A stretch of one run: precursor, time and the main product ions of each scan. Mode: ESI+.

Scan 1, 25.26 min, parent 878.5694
(860.5601,100);
(568.3158,37);
(861.5587,30);
(842.6445,30);
(183.9928,22);
(712.4757,16);
(510.4843,16);
(843.6361,13);
(594.4561,12);
(844.6754,11);
(834.7147,9);
(579.7507,9);
(805.6506,8);
(603.5382,8);
(693.6196,7);
(835.6574,7);
(595.3171,7);
(818.5949,6);
(749.5130,6);
(819.6038,6);
(570.3132,6);
(623.6662,6);
(736.6023,6);
(862.8881,5);
(825.5386,5);
(791.6060,5);
(846.5982,5);
(447.2385,5)

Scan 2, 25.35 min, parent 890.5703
(872.7017,100);
(705.7203,16);
(855.5475,16);
(630.6578,13);
(873.7090,12);
(548.5756,11);
(631.5307,9);
(861.7397,9);
(609.6581,8);
(566.5875,8);
(854.6490,7);
(628.3665,6);
(505.2557,6);
(287.0333,5);
(506.2676,5);
(649.5096,5);
(846.7667,5);
(629.5552,4);
(799.5577,4);
(833.9767,4);
(817.4718,4);
(832.3566,4);
(687.5521,4);
(834.6873,3);
(730.5538,3);
(632.7024,3);
(830.7817,3)

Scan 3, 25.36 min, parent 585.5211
(269.1880,100);
(203.1200,29);
(281.2013,27);
(299.2840,20);
(287.1873,19);
(298.2080,15);
(271.1963,15);
(529.3228,12);
(567.5062,12);
(353.2718,12);
(297.1470,11);
(225.1536,11);
(171.0743,9);
(185.1031,8);
(157.0276,8);
(343.2263,8);
(201.0910,7);
(187.1021,7);
(241.1160,7);
(263.2193,7);
(131.0099,6);
(199.1479,6);
(213.1150,5);
(159.0899,5);
(175.0977,5);
(145.0152,5);
(189.1175,4);
(161.1461,4)

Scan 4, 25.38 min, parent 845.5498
(184.0725,100);
(269.2244,23);
(287.2353,12);
(283.0179,12);
(585.5157,11);
(261.0341,7);
(752.8018,5);
(133.0229,5);
(223.0767,5);
(114.0140,4);
(209.8439,4)

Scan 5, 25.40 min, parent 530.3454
(513.3386,100);
(474.2983,47);
(473.2979,26);
(512.4908,16);
(475.2575,15);
(409.3194,6);
(389.2908,6);
(511.4747,5);
(408.2867,5);
(270.2465,4)

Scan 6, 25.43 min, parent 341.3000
(285.2298,100);
(267.2307,49);
(266.2439,37);
(95.0774,27);
(97.0950,24);
(109.0672,19);
(248.2166,18);
(81.0775,18);
(123.0887,17);
(249.2247,14);
(111.1032,14);
(83.0966,11);
(137.1142,11);
(265.2346,9);
(151.0970,8);
(135.0227,8);
(284.1742,7);
(323.2996,7);
(85.1220,7);
(136.0552,6);
(165.1277,6);
(125.1101,6);
(121.0538,5);
(247.2129,5);
(149.1805,5);
(164.1211,4);
(122.0760,3);
(177.0972,3)

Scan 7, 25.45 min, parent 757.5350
(339.2730,100);
(739.5383,94);
(603.5587,40);
(740.4973,19);
(183.9890,14);
(419.2036,12);
(683.5200,10);
(617.7037,8);
(265.2932,8);
(722.6309,6);
(748.7541,5);
(665.5544,4);
(659.5759,4);
(585.6338,3)

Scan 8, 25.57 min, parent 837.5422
(184.0723,100);
(652.5356,61);
(95.0851,12);
(309.2817,7);
(185.0762,7);
(575.0204,6);
(223.1775,6);
(339.2896,6);
(824.7845,6);
(382.3458,5);
(131.8638,5);
(161.2069,5);
(489.9518,5);
(355.3265,5);
(138.8682,5);
(688.5917,5);
(118.0454,5);
(166.9412,4);
(221.8741,4)

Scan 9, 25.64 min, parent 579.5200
(579.5276,100);
(266.2162,42);
(265.2330,37);
(239.1965,21);
(240.2000,21);
(322.2697,14);
(267.2326,10);
(321.2759,9);
(248.2132,9);
(504.5132,8);
(247.2103,8);
(505.5164,7);
(323.2520,5);
(241.1668,5);
(135.0730,4);
(151.0980,3);
(523.4305,3);
(165.1272,3);
(137.0691,3);
(149.1006,3);
(123.0779,3);
(561.4770,3);
(249.2101,2);
(163.1029,2);
(522.5631,2);
(136.0649,2);
(221.1962,2);
(150.0684,2)

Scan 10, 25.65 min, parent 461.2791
(405.2163,100);
(387.2387,26);
(443.2781,21);
(405.8415,5);
(331.1596,3)

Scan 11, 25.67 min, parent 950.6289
(821.4542,100);
(765.4175,83);
(803.5071,34);
(709.3918,32);
(933.8193,22);
(747.4545,12);
(915.7142,12);
(877.5942,12);
(932.6309,12);
(859.7161,11);
(690.6062,7);
(890.7863,5);
(841.5674,5);
(897.7600,3)

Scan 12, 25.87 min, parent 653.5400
(342.2902,100);
(341.2993,91);
(368.2529,22);
(343.2890,19);
(371.2909,17);
(185.0744,15);
(169.0471,15);
(367.2511,15);
(339.2675,14);
(171.0666,14);
(201.1069,13);
(265.1893,13);
(145.0380,12);
(183.0490,12);
(159.0593,12);
(143.0173,12);
(211.0887,12);
(267.2000,12);
(213.1253,12);
(199.1172,11);
(268.2093,11);
(157.0467,11);
(197.0681,10);
(173.0910,10);
(187.0838,10);
(369.2698,9);
(294.2021,9);
(215.1167,9)

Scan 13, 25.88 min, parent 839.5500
(822.5185,100);
(654.5742,77);
(821.5842,43);
(574.3210,40);
(573.3506,20);
(626.5601,18);
(820.6351,13);
(183.9996,11);
(706.5121,11);
(578.5446,10);
(579.5448,10);
(653.7637,9);
(804.7517,7);
(724.5156,5);
(476.2635,5);
(577.5710,5);
(475.2872,5);
(823.2929,4);
(803.6796,3);
(625.4928,3);
(698.6021,3)

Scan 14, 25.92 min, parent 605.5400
(265.1979,100);
(266.2167,99);
(322.2533,29);
(267.2144,25);
(530.5139,25);
(248.1954,20);
(321.2530,20);
(247.1963,20);
(531.5336,16);
(135.0629,10);
(323.2579,9);
(149.0525,7);
(549.4490,6);
(587.4775,6);
(151.0732,6);
(165.1200,5);
(548.5287,5);
(249.2060,5);
(163.0876,5);
(136.0572,4);
(150.0547,4);
(177.1794,4);
(153.0540,3);
(137.0403,3)

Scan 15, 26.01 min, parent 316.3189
(298.2956,100);
(297.3137,80);
(270.2321,41);
(106.0799,32);
(260.1566,14);
(272.2388,8);
(299.2186,6);
(259.1517,3);
(256.2646,3)

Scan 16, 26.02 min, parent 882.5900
(864.6065,100);
(622.6354,30);
(865.6098,21);
(846.6785,16);
(847.6371,11);
(184.0823,10);
(697.6281,9);
(282.9774,8);
(854.5652,7);
(286.8589,7);
(603.6498,6);
(506.4990,6);
(601.6241,6);
(577.5858,5);
(867.0428,5);
(823.6799,5);
(744.5967,5);
(600.6044,5);
(673.5844,4);
(641.1857,4);
(669.5745,4);
(623.5861,4);
(604.7073,4);
(227.2016,4);
(521.2256,4);
(822.7965,4);
(826.4785,4);
(811.7532,4)

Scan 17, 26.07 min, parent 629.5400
(342.2853,100);
(341.2984,67);
(343.2737,40);
(270.2060,5);
(269.1815,5);
(203.1167,3)

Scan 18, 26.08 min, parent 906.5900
(889.6949,100);
(888.7073,79);
(877.8124,31);
(846.7764,15);
(646.7128,15);
(651.6909,13);
(879.9415,13);
(815.5287,13);
(870.6254,12);
(862.7396,11);
(833.7675,10);
(812.8581,10);
(871.6470,9);
(626.7300,9);
(283.1432,8);
(832.6523,8);
(852.5663,7);
(635.1849,7);
(759.8738,6);
(763.7076,6);
(645.7475,6);
(847.9976,6);
(785.6166,6);
(523.6598,6);
(876.6817,5);
(884.6952,5);
(605.6732,5);
(237.2557,5)

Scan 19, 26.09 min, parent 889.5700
(629.5670,100);
(628.5800,30);
(627.5482,19);
(871.6006,10);
(342.2804,4);
(343.2555,4)

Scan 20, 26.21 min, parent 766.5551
(748.5523,100);
(184.0094,50);
(749.5125,47);
(625.5386,44);
(495.5037,13);
(581.5716,12);
(521.4606,11);
(732.5912,11);
(380.2612,10);
(706.5692,9);
(523.4993,7);
(579.5789,7);
(626.4822,7);
(731.6387,7);
(493.4357,5);
(730.5584,5);
(736.5976,5);
(496.3080,5);
(375.2712,4);
(482.4739,4);
(265.2717,4);
(549.5504,4);
(509.5366,4);
(668.5826,3);
(578.7303,3);
(577.6169,3)

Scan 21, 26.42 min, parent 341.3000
(285.1979,100);
(284.1661,58);
(341.2957,55);
(267.2452,40);
(95.0779,20);
(97.1074,20);
(109.0842,17);
(81.0859,15);
(123.0832,14);
(177.0921,12);
(111.1053,11);
(83.1123,11);
(266.2379,11);
(137.0876,11);
(265.2423,10);
(249.2333,10);
(323.2287,6);
(248.2312,6);
(164.0931,6);
(85.1150,6);
(151.0872,6);
(165.0995,5);
(247.1853,4);
(285.8203,4);
(125.0782,4);
(178.0709,4);
(149.1546,3);
(135.0757,3)

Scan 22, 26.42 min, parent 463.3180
(445.3334,100);
(407.2546,52);
(448.3002,23);
(446.3747,17);
(196.9667,14);
(427.4133,14);
(425.2915,13);
(390.2503,12);
(290.2372,11);
(435.4404,10);
(337.0591,9);
(289.2132,7);
(389.2782,7);
(417.4145,7);
(341.3909,7);
(454.0952,5);
(351.2945,5);
(267.1878,5);
(449.3333,4);
(403.3866,4)

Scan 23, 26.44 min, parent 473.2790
(417.2165,100);
(361.1546,96);
(305.0922,31);
(427.3159,23);
(211.0508,12);
(373.2688,11);
(327.2277,9);
(298.3091,3);
(435.2796,3);
(185.1528,3)

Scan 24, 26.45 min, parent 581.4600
(581.4581,100);
(270.2778,60);
(271.2811,34);
(563.4472,6);
(337.1992,4);
(237.1107,3);
(338.2029,3);
(562.4449,2);
(281.1364,2)

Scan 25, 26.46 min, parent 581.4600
(270.2458,100);
(271.2440,52);
(563.4774,33);
(354.3053,21);
(525.2916,18);
(562.4691,16);
(337.1930,9);
(338.1738,4);
(184.0215,3)

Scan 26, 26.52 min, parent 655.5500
(370.2258,100);
(342.2437,86);
(341.2455,80);
(369.2415,66);
(599.3194,43);
(213.0858,39);
(637.5222,38);
(171.0445,35);
(185.0434,34);
(201.0836,34);
(267.1783,33);
(145.0140,32);
(159.0287,32);
(199.0721,31);
(268.1752,30);
(173.0375,29);
(314.1703,28);
(214.0800,27);
(371.2182,26);
(157.0062,26);
(187.0634,23);
(580.5650,21);
(638.3597,21);
(313.2073,21);
(183.0294,21);
(142.9900,19);
(172.0321,19);
(202.0812,19)

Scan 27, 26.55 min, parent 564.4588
(270.2644,100);
(546.4814,50);
(321.1893,21);
(547.4180,4)

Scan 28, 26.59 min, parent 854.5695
(836.6390,100);
(544.4141,82);
(183.9969,41);
(655.6607,34);
(837.5693,31);
(259.1033,22);
(835.7269,16);
(794.4011,14);
(628.5861,12);
(669.6616,12);
(819.3901,11);
(818.5872,11);
(627.5392,9);
(526.3514,8);
(796.7005,7);
(579.5436,5);
(577.6393,5);
(820.5110,5);
(713.6169,4);
(825.6284,4);
(799.5720,4);
(570.2607,4);
(714.6267,4);
(687.5717,4);
(702.7148,4);
(581.5504,3);
(586.3166,3)

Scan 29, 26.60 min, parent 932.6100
(914.6117,100);
(286.9414,38);
(747.5734,26);
(627.6528,22);
(903.7042,19);
(785.5716,14);
(915.5575,14);
(896.7152,13);
(876.6326,10);
(691.4742,9);
(803.4462,9);
(672.7808,8);
(690.5427,6);
(802.5742,6);
(628.4926,5);
(872.5475,5);
(729.4279,5);
(859.5661,5);
(603.5850,5);
(664.6214,5);
(581.3218,5);
(653.6783,5);
(564.4128,4);
(841.5744,4);
(897.7194,4);
(694.5948,4);
(668.7230,4);
(287.8665,4)

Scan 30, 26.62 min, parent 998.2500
(624.2315,100);
(622.2603,70);
(623.3566,33);
(642.2856,18);
(339.9195,10);
(640.2849,9);
(981.2800,9);
(342.0043,5);
(980.6031,4);
(979.9019,4)

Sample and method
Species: Homo sapiens
Acquired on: LTQ Orbitrap Velos
Preparation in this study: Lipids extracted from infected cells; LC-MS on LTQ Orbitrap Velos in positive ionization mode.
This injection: dose: MOI 5; material: cells; treatment: icSARS-CoV infection; method: lipidomics, positive ionization, LTQ Orbitrap Velos; time: 48 h post-infection; strain: 2B4
Title: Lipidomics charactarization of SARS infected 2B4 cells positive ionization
